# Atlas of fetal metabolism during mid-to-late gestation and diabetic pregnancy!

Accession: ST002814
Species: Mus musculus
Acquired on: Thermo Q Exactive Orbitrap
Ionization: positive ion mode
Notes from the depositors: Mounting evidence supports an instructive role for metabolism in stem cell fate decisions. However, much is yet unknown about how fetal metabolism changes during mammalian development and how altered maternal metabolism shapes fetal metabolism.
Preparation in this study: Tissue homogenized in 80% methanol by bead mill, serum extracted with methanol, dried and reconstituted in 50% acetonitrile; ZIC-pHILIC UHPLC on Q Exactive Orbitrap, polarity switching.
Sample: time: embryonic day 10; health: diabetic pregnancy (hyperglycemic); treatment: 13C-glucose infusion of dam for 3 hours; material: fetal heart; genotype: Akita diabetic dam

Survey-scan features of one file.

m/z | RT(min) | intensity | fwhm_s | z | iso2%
194.0484 | 2.94 | 3.1e4 | 32 | - | -
288.2532 | 2.94 | 2.7e4 | 29 | - | -
274.1289 | 2.94 | 2.4e4 | 16 | - | -
168.0657 | 2.99 | 9.6e4 | 35 | - | -
85.0655 | 2.99 | 7.6e4 | 35 | - | -
179.1020 | 2.99 | 6.6e4 | 28 | - | -
102.0919 | 2.99 | 4.3e4 | 77 | - | -
209.1022 | 2.99 | 3.4e4 | 51 | - | -
269.1608 | 2.99 | 3.0e4 | 47 | - | -
113.0714 | 2.99 | 3.0e4 | 32 | - | -
277.1394 | 2.99 | 1.8e4 | 35 | - | -
139.0503 | 3.04 | 1.0e5 | 93 | - | -
240.1020 | 3.04 | 9.7e4 | 41 | 1 | -
163.0503 | 3.04 | 8.0e4 | 44 | - | -
189.1236 | 3.04 | 5.9e4 | 67 | - | -
111.0557 | 3.04 | 4.3e4 | 294 | - | -
245.1496 | 3.04 | 3.2e4 | 140 | - | -
286.1034 | 3.04 | 2.9e4 | 28 | - | -
256.0590 | 3.04 | 2.5e4 | 77 | - | -
242.0866 | 3.04 | 2.4e4 | 38 | - | -
228.2687 | 3.10 | 3.9e4 | 44 | - | -
170.0813 | 3.15 | 1.0e5 | 57 | - | -
101.0603 | 3.15 | 6.3e4 | 50 | - | -
122.0240 | 3.15 | 3.6e4 | 29 | - | -
230.0848 | 3.15 | 3.6e4 | 45 | - | -
178.1076 | 3.15 | 3.6e4 | 51 | - | -
283.1039 | 3.15 | 3.0e4 | 32 | - | -
150.0551 | 3.15 | 2.3e4 | 19 | - | -
168.1021 | 3.15 | 2.1e4 | 35 | - | -
154.0864 | 3.15 | 1.7e4 | 55 | - | -
415.2112 | 3.15 | 1.5e4 | 71 | - | -
317.1495 | 3.20 | 1.3e5 | 66 | - | -
245.1131 | 3.20 | 7.8e4 | 45 | - | -
206.0812 | 3.20 | 4.0e4 | 31 | - | -
203.1028 | 3.20 | 3.7e4 | 64 | - | -
164.0455 | 3.20 | 2.4e4 | 45 | - | -
113.0350 | 3.20 | 1.7e4 | 25 | - | -
208.1183 | 3.25 | 2.3e4 | 90 | - | -
150.1126 | 3.31 | 1.8e5 | 41 | - | -
271.2745 | 3.31 | 1.2e5 | 57 | - | -
190.0500 | 3.31 | 7.2e4 | 51 | - | -
219.1342 | 3.31 | 5.5e4 | 47 | 1 | -
378.0714 | 3.31 | 4.1e4 | 54 | - | -
372.0778 | 3.31 | 2.9e4 | 42 | - | -
229.2358 | 3.31 | 2.0e4 | 41 | - | -
391.9607 | 3.31 | 1.9e4 | 45 | - | -
267.9869 | 3.31 | 1.4e4 | 28 | - | -
280.1627 | 3.31 | 1.1e4 | 25 | - | -
271.1141 | 3.36 | 9.5e4 | 42 | - | -
261.1210 | 3.36 | 4.5e4 | 169 | - | -
480.1956 | 3.36 | 3.0e4 | 48 | - | -
165.0864 | 3.36 | 2.5e4 | 48 | - | -
223.1079 | 3.36 | 1.8e4 | 25 | - | -
238.1803 | 3.36 | 1.2e4 | 22 | - | -
269.1011 | 3.41 | 5.3e4 | 42 | - | -
180.1020 | 3.41 | 4.7e4 | 61 | - | -
273.1207 | 3.41 | 4.0e4 | 45 | - | -
260.1606 | 3.41 | 3.1e4 | 45 | - | -
234.1508 | 3.41 | 2.4e4 | 45 | - | -
295.1500 | 3.41 | 2.2e4 | 42 | - | -
236.0918 | 3.41 | 2.1e4 | 38 | - | -
325.1436 | 3.41 | 1.2e4 | 25 | - | -
158.0426 | 3.46 | 8.1e4 | 32 | - | -
97.0402 | 3.46 | 4.2e4 | 29 | - | -
220.2047 | 3.46 | 4.0e4 | 45 | - | -
238.0934 | 3.46 | 3.1e4 | 35 | - | -
212.0536 | 3.46 | 2.6e4 | 22 | - | -
272.2778 | 3.46 | 2.0e4 | 44 | - | -
220.1624 | 3.46 | 1.9e4 | 29 | - | -
264.0819 | 3.46 | 1.8e4 | 32 | - | -
166.0501 | 3.46 | 1.2e4 | 22 | - | -
134.0273 | 3.52 | 2.0e5 | 39 | - | -
479.1921 | 3.52 | 1.3e5 | 48 | - | -
118.0502 | 3.52 | 8.9e4 | 35 | - | -
258.1086 | 3.52 | 8.1e4 | 42 | - | -
258.0739 | 3.52 | 6.6e4 | 51 | - | -
114.0552 | 3.52 | 5.1e4 | 41 | - | -
220.1288 | 3.52 | 4.6e4 | 29 | - | -
324.0915 | 3.52 | 3.7e4 | 42 | - | -
272.1177 | 3.52 | 3.3e4 | 35 | - | -
314.0917 | 3.52 | 3.1e4 | 45 | - | -
162.0664 | 3.52 | 2.7e4 | 55 | - | -
217.0822 | 3.52 | 2.7e4 | 51 | - | -
461.2104 | 3.52 | 2.6e4 | 39 | - | -
268.1526 | 3.52 | 2.4e4 | 42 | - | -
220.0741 | 3.52 | 2.2e4 | 22 | - | -
220.1037 | 3.52 | 2.1e4 | 42 | - | -
238.1285 | 3.52 | 1.8e4 | 41 | - | -
93.0552 | 3.52 | 1.7e4 | 29 | - | -
278.2115 | 3.52 | 1.6e4 | 77 | - | -
99.0558 | 3.52 | 1.6e4 | 42 | - | -
184.0970 | 3.57 | 8.4e4 | 61 | - | -
246.1145 | 3.57 | 4.9e4 | 48 | - | -
221.1155 | 3.57 | 2.9e4 | 48 | - | -
225.1233 | 3.57 | 1.9e4 | 64 | - | -
402.2122 | 3.57 | 1.7e4 | 32 | - | -
277.1839 | 3.57 | 1.4e4 | 38 | - | -
346.0738 | 3.57 | 1.3e4 | 35 | - | -
227.2119 | 3.57 | 1.3e4 | 29 | - | -
520.2322 | 3.57 | 1.1e4 | 29 | - | -
